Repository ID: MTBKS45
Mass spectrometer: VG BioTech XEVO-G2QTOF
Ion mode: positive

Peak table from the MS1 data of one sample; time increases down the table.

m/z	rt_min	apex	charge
100.509	10.05	2.7e2	-
140.997	10.06	4.0e2	-
141.983	10.07	3.2e2	-
195.993	10.07	3.9e2	-
284.906	10.07	2.7e2	-
154.989	10.07	3.2e2	-
126.973	10.07	3.0e2	-
154.965	10.07	2.6e2	-
112.518	10.08	6.0e2	-
182.986	10.08	3.6e2	-
182.959	10.09	4.7e2	-
171.147	10.09	4.0e2	-
182.983	10.09	5.2e2	-
111.517	10.09	3.4e2	-
110.519	10.10	4.0e2	-
113.017	10.10	5.8e2	-
186.979	10.10	5.7e2	-
182.985	10.11	4.8e2	-
131.533	10.11	4.0e2	-
141.961	10.11	3.3e2	-
130.007	10.12	2.8e2	-
335.278	10.13	3.5e2	-
141.958	10.13	3.8e2	-
195.996	10.14	5.0e2	-
366.318	10.14	3.0e2	-
141.982	10.14	3.1e2	-
110.521	10.15	3.9e2	-
277.182	10.16	2.9e2	-
141.984	10.16	3.3e2	-
195.992	10.16	4.9e2	-
186.982	10.16	5.5e2	-
182.984	10.17	4.5e2	-
113.016	10.17	6.1e2	-
114.016	10.18	2.7e2	-
182.961	10.18	5.8e2	1
156.990	10.18	3.6e2	-
171.148	10.19	3.1e2	-
143.959	10.19	3.3e2	-
241.880	10.19	2.7e2	-
186.983	10.19	4.4e2	-
126.973	10.19	2.7e2	-
140.994	10.20	3.2e2	-
154.967	10.20	3.2e2	-
154.965	10.21	3.5e2	-
195.995	10.21	4.7e2	1
131.532	10.23	3.6e2	-
186.979	10.23	5.3e2	-
149.987	10.23	4.3e2	-
186.956	10.24	5.5e2	-
185.118	10.24	4.7e2	-
186.983	10.24	6.5e2	-
154.987	10.24	2.9e2	-
182.985	10.25	4.7e2	-
297.147	10.25	3.0e2	-
113.014	10.25	4.0e2	-
111.044	10.25	3.4e2	-
141.982	10.26	3.2e2	-
110.521	10.26	2.7e2	-
195.993	10.26	5.3e2	1
149.989	10.26	3.3e2	-
154.966	10.26	3.2e2	-
131.535	10.26	3.1e2	-
259.193	10.27	2.8e2	-
182.959	10.27	5.3e2	-
171.149	10.28	3.3e2	-
131.532	10.29	3.3e2	-
141.984	10.30	3.6e2	-
154.968	10.30	2.8e2	-
195.994	10.30	6.4e2	1
186.980	10.31	6.4e2	-
143.958	10.31	3.2e2	-
144.982	10.31	2.7e2	-
158.000	10.31	2.7e2	-
141.982	10.31	3.3e2	-
132.530	10.32	2.7e2	-
182.987	10.32	3.6e2	-
113.016	10.32	6.3e2	-
156.990	10.32	2.9e2	-
140.995	10.33	4.0e2	-
171.147	10.33	3.3e2	-
182.991	10.33	2.8e2	-
100.509	10.33	3.3e2	-
131.533	10.34	3.5e2	-
126.971	10.34	2.9e2	-
110.521	10.35	2.6e2	-
182.984	10.35	4.6e2	1
141.982	10.35	3.8e2	-
141.960	10.35	3.0e2	-
110.523	10.37	2.8e2	-
109.521	10.37	2.9e2	-
279.162	10.38	6.1e2	-
126.974	10.38	2.7e2	-
276.053	10.39	3.1e2	-
186.956	10.39	4.1e2	-
113.963	10.39	2.8e2	-
156.988	10.39	2.6e2	-
143.960	10.40	4.0e2	-
317.113	10.40	3.6e2	-
114.016	10.40	3.7e2	-
154.967	10.40	3.2e2	-
112.520	10.41	5.7e2	-
285.169	10.41	3.4e2	-
150.028	10.41	3.1e2	-
110.520	10.42	4.4e2	-
301.138	10.42	4.6e2	-
158.962	10.42	5.7e2	-
171.147	10.42	3.6e2	-
154.990	10.43	3.3e2	-
149.989	10.43	3.7e2	-
276.055	10.43	4.3e2	-
141.959	10.43	3.3e2	-
284.914	10.44	2.8e2	-
156.993	10.44	3.4e2	-
154.967	10.46	3.9e2	-
149.986	10.46	2.9e2	-
284.910	10.46	3.4e2	-
140.995	10.46	4.4e2	-
178.991	10.46	3.2e2	-
279.163	10.47	3.0e2	-
154.964	10.48	4.0e2	-
131.534	10.48	5.9e2	-
182.986	10.48	4.2e2	-
149.988	10.49	3.7e2	-
156.991	10.49	3.1e2	-
141.983	10.49	4.5e2	-
126.971	10.49	3.8e2	-
186.957	10.49	3.5e2	-
143.961	10.50	4.1e2	-
110.520	10.50	3.5e2	-
158.961	10.51	5.3e2	-
186.954	10.51	3.3e2	-
140.996	10.52	3.9e2	-
154.969	10.52	3.6e2	-
141.961	10.52	2.9e2	-
171.149	10.53	2.9e2	-
154.965	10.53	3.7e2	-
141.957	10.53	2.8e2	-
196.993	10.54	2.7e2	-
195.997	10.55	6.4e2	-
110.521	10.55	3.3e2	-
143.960	10.55	3.7e2	-
165.985	10.55	2.6e2	-
131.532	10.56	4.8e2	-
182.984	10.56	4.2e2	-
201.974	10.57	3.1e2	-
141.987	10.58	3.0e2	-
158.961	10.58	5.2e2	-
182.981	10.58	3.2e2	-
154.969	10.58	2.9e2	-
140.995	10.59	4.7e2	-
154.966	10.59	5.6e2	-
149.027	10.59	3.2e2	-
186.955	10.60	2.8e2	-
182.986	10.60	4.3e2	-
153.958	10.60	2.7e2	-
178.991	10.60	2.8e2	-
143.960	10.60	3.9e2	-
284.909	10.61	3.1e2	-
224.991	10.61	3.1e2	-
100.508	10.61	2.8e2	-
154.968	10.61	4.2e2	-
149.988	10.61	3.4e2	-
202.994	10.62	2.8e2	-
131.535	10.62	4.2e2	-
156.991	10.62	4.2e2	-
108.022	10.62	3.0e2	-
158.960	10.62	4.1e2	-
160.982	10.63	2.9e2	-
126.972	10.63	4.3e2	-
140.995	10.63	5.5e2	-
143.958	10.64	3.6e2	-
201.976	10.64	3.4e2	-
100.510	10.65	2.9e2	-
140.998	10.65	5.5e2	-
171.150	10.65	3.4e2	-
178.991	10.65	4.6e2	1
154.967	10.66	5.3e2	-
182.987	10.66	4.0e2	-
131.534	10.66	4.3e2	-
201.975	10.66	3.8e2	-
168.001	10.67	2.7e2	-
224.990	10.67	3.7e2	-
141.986	10.68	3.1e2	-
110.522	10.68	2.6e2	-
154.990	10.68	3.4e2	-
100.510	10.68	2.9e2	-
186.958	10.69	3.4e2	-
141.983	10.69	4.0e2	-
186.981	10.69	5.4e2	-
113.019	10.69	3.6e2	-
131.532	10.70	4.1e2	-
149.988	10.70	3.5e2	-
131.535	10.71	5.3e2	-
154.967	10.71	3.2e2	-
110.521	10.72	3.7e2	-
113.017	10.72	4.8e2	-
186.977	10.73	3.1e2	-
141.958	10.73	2.8e2	-
149.023	10.74	4.3e2	-
171.149	10.74	3.1e2	-
110.520	10.74	3.0e2	-
154.990	10.74	2.8e2	-
112.516	10.74	2.7e2	-
144.981	10.76	2.9e2	-
149.023	10.77	2.9e2	-
284.909	10.77	2.7e2	-
112.519	10.77	5.4e2	-
284.912	10.77	2.8e2	-
140.994	10.78	2.8e2	-
141.961	10.78	2.6e2	-
186.957	10.78	4.3e2	-
143.959	10.79	2.7e2	-
182.981	10.79	3.0e2	-
154.991	10.79	2.7e2	-
171.151	10.80	3.3e2	-
141.985	10.80	3.3e2	-
195.998	10.80	3.0e2	-
112.519	10.80	4.9e2	-
187.126	10.80	2.9e2	-
284.912	10.81	3.2e2	-
101.070	10.81	2.7e2	-
100.509	10.82	3.2e2	-
113.016	10.82	4.8e2	-
141.983	10.82	3.0e2	-
182.961	10.82	3.3e2	-
223.986	10.83	3.8e2	-
110.521	10.83	3.7e2	-
223.989	10.84	4.3e2	-
186.981	10.84	3.3e2	-
182.983	10.84	3.8e2	-
101.070	10.85	2.9e2	-
186.984	10.85	2.9e2	-
171.151	10.85	4.7e2	-
368.425	10.86	3.7e2	-
279.091	10.87	6.0e2	-
368.420	10.87	2.9e2	-
174.130	10.88	3.3e2	-
458.344	10.88	3.2e2	-
112.519	10.88	2.7e2	-
284.907	10.88	4.2e2	-
174.125	10.88	2.7e2	-
223.991	10.89	4.8e2	-
223.986	10.89	5.6e2	-
693.623	10.89	4.5e2	-
113.017	10.89	3.9e2	-
182.962	10.89	3.8e2	-
279.161	10.89	3.4e2	-
570.465	10.89	2.9e2	-
279.098	10.89	3.4e2	-
146.982	10.89	3.1e2	-
282.281	10.90	3.6e2	-
329.159	10.90	5.4e2	-
170.095	10.90	4.6e2	-
571.605	10.90	3.7e2	-
131.534	10.90	2.7e2	-
284.911	10.90	4.6e2	-
219.174	10.91	3.3e2	-
421.350	10.91	3.3e2	-
502.367	10.91	2.8e2	-
111.523	10.91	3.2e2	-
361.220	10.91	3.2e2	-
184.983	10.92	3.4e2	-
111.520	10.92	3.2e2	-
219.182	10.92	2.9e2	-
502.379	10.92	3.2e2	-
421.353	10.92	3.0e2	-
284.912	10.92	3.3e2	-
599.643	10.92	6.1e2	-
482.405	10.92	3.7e2	-
655.273	10.92	3.5e2	-
136.021	10.92	3.2e2	-
228.199	10.92	2.8e2	-
282.280	10.93	5.7e2	-
746.555	10.93	2.7e2	-
333.295	10.93	2.6e2	-
199.172	10.93	6.2e2	-
184.986	10.93	3.5e2	-
377.323	10.93	3.2e2	-
482.401	10.94	5.9e2	-
228.236	10.94	3.5e2	-
703.537	10.94	2.8e2	-
199.178	10.94	5.4e2	-
227.204	10.94	3.0e2	-
421.356	10.94	2.9e2	-
546.399	10.95	3.5e2	-
502.373	10.95	2.8e2	-
209.188	10.95	3.0e2	-
205.085	10.95	3.6e2	-
333.300	10.95	4.8e2	-
214.087	10.95	4.0e2	-
251.185	10.95	3.8e2	-
182.193	10.95	3.2e2	-
271.189	10.95	2.9e2	-
659.508	10.96	2.8e2	-
111.119	10.96	3.0e2	-
227.199	10.96	3.0e2	-
133.079	10.96	3.0e2	-
114.090	10.96	3.1e2	-
659.528	10.96	2.8e2	-
223.988	10.96	3.2e2	-
112.016	10.97	4.6e2	-
136.022	10.97	4.1e2	-
655.275	10.97	3.8e2	-
175.133	10.97	3.3e2	-
174.128	10.97	5.0e2	-
644.498	10.97	3.8e2	-
282.279	10.97	6.1e2	-
746.555	10.97	5.2e2	1
279.154	10.97	4.8e2	-
421.354	10.97	3.7e2	-
571.453	10.97	3.8e2	-
174.124	10.97	3.3e2	-
175.129	10.97	2.7e2	-
606.348	10.98	3.2e2	-
790.602	10.98	2.6e2	-
527.440	10.98	3.7e2	-
150.025	10.98	3.5e2	-
210.186	10.98	3.0e2	-
246.229	10.98	4.2e2	-
626.674	10.98	2.7e2	-
207.160	10.98	4.2e2	-
170.154	10.98	3.5e2	-
102.091	10.98	2.7e2	-
195.137	10.98	5.4e2	-
133.081	10.98	4.5e2	-
199.182	10.98	3.8e2	-
114.092	10.98	3.6e2	-
650.378	10.98	3.1e2	-
128.107	10.98	2.9e2	-
156.137	10.98	2.7e2	-
195.142	10.99	5.3e2	-
184.172	10.99	3.9e2	-
428.336	10.99	3.2e2	-
155.108	10.99	3.0e2	-
703.525	10.99	3.0e2	-
172.135	10.99	4.4e2	-
159.116	10.99	3.8e2	-
184.169	10.99	3.8e2	-
483.416	10.99	3.5e2	-
149.133	10.99	3.4e2	-
236.171	10.99	3.4e2	-
198.186	10.99	5.5e2	-
219.175	10.99	3.9e2	-
546.401	10.99	3.1e2	-
109.101	10.99	3.0e2	-
746.576	10.99	4.9e2	-
377.321	10.99	4.4e2	-
271.190	10.99	3.0e2	-
392.285	11.00	3.2e2	-
339.345	11.00	2.9e2	-
403.230	11.00	2.7e2	-
252.052	11.00	2.9e2	-
509.403	11.00	3.3e2	-
283.264	11.00	3.4e2	-
451.371	11.00	3.5e2	-
205.083	11.00	2.9e2	-
571.463	11.01	5.8e2	-
513.419	11.01	3.8e2	-
320.292	11.01	3.2e2	-
179.066	11.01	3.2e2	-
451.364	11.01	3.1e2	-
205.092	11.01	3.0e2	-
207.160	11.01	4.5e2	-
364.315	11.01	4.4e2	-
443.333	11.01	3.3e2	-
451.357	11.01	3.1e2	-
659.539	11.01	2.9e2	-
149.931	11.01	3.8e2	-
429.316	11.01	3.7e2	-
469.392	11.01	3.3e2	-
639.293	11.01	3.3e2	-
130.158	11.01	3.0e2	-
339.349	11.01	2.8e2	-
167.034	11.01	2.8e2	-
790.586	11.02	4.2e2	-
275.258	11.02	3.1e2	-
385.291	11.02	3.9e2	-
408.345	11.02	3.2e2	-
421.360	11.02	3.8e2	-
380.333	11.02	3.8e2	-
429.325	11.02	3.1e2	-
251.185	11.03	3.2e2	-
320.289	11.03	3.1e2	-
133.084	11.03	3.5e2	-
251.044	11.03	3.4e2	-
263.235	11.03	2.9e2	-
502.375	11.03	2.8e2	-
103.955	11.03	2.8e2	-
465.369	11.03	2.7e2	-
151.097	11.04	2.9e2	-
660.520	11.04	2.7e2	-
103.957	11.04	3.4e2	-
553.426	11.04	2.9e2	-
468.390	11.04	4.8e2	-
181.122	11.04	3.6e2	-
133.080	11.04	3.1e2	-
142.097	11.04	3.8e2	-
338.347	11.05	6.1e2	-
182.189	11.05	4.7e2	-
271.188	11.05	4.7e2	-
